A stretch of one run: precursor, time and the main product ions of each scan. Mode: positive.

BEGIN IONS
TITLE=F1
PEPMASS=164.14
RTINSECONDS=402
164.1436 100
113.9641 21
131.9745 16
72.9379 11
135.1044 8
90.9482 6
149.1202 4
154.9903 2
108.9587 1
145.9904 1
99.9485 1
127.9794 1
END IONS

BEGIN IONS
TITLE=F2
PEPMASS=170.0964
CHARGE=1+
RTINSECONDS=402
170.0966 100
93.0579 22
92.0501 13
128.9509 2
146.9613 2
153.0703 1
65.0392 1
END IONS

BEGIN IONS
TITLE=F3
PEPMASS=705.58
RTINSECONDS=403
705.5826 100
137.1725 2
417.7819 2
73.0755 2
END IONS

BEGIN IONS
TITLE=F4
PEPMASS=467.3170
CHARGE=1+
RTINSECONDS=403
467.3177 100
65.8642 13
65.8606 11
345.2756 3
77.7258 3
END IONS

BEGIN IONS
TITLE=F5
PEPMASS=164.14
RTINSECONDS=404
164.1436 100
113.9641 26
131.9745 17
72.9379 13
135.1044 9
90.9483 7
149.1201 4
154.9902 2
108.9585 1
55.9353 1
145.9901 1
99.9483 1
125.9620 1
END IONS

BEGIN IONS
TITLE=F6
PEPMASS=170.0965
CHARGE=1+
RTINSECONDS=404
170.0965 100
93.0579 22
92.0501 14
128.9510 2
146.9617 2
153.0702 1
65.0394 1
END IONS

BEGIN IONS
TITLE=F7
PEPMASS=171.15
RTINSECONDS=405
171.1493 100
89.0716 58
72.0452 58
83.0863 15
55.0552 8
93.0580 6
94.0612 6
92.0499 4
93.0533 2
66.9961 2
88.9088 1
66.9930 1
147.9452 1
65.0396 1
61.0432 1
54.0662 1
END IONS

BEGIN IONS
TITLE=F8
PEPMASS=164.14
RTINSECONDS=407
164.1436 100
113.9641 23
131.9745 15
72.9379 11
135.1044 9
90.9483 8
149.1200 5
108.9586 1
154.9904 1
99.9485 1
145.9902 1
127.9799 1
133.9538 1
END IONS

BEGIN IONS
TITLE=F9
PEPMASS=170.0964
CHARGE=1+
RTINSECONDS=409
170.0966 100
93.0579 21
92.0501 14
128.9511 3
146.9614 3
65.0395 1
153.0699 1
55.9352 1
END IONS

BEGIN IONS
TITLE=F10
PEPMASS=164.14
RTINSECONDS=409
164.1435 100
113.9640 30
131.9744 18
72.9379 15
135.1044 9
90.9483 7
149.1201 4
154.9904 2
145.9901 1
99.9483 1
55.9352 1
END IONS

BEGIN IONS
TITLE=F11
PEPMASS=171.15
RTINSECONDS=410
171.1493 100
89.0716 56
72.0452 48
83.0863 15
55.0551 8
94.0612 6
93.0578 4
92.0500 3
93.0532 3
66.9933 3
69.0705 1
125.0949 1
112.8835 1
82.9659 1
53.9735 1
END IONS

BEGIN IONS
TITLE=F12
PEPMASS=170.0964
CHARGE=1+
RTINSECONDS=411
170.0965 100
93.0579 21
92.0501 13
128.9510 2
146.9614 2
153.0700 1
65.0394 1
143.0856 1
END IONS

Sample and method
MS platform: Q Exactive Plus
Study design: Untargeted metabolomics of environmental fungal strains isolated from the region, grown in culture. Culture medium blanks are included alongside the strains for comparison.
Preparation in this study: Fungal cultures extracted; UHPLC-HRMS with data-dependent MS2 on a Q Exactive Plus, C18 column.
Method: UHPLC-HRMS ddMS2 C18 Q Exactive Plus
Run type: medium control
Data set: environmental fungi dataset 01
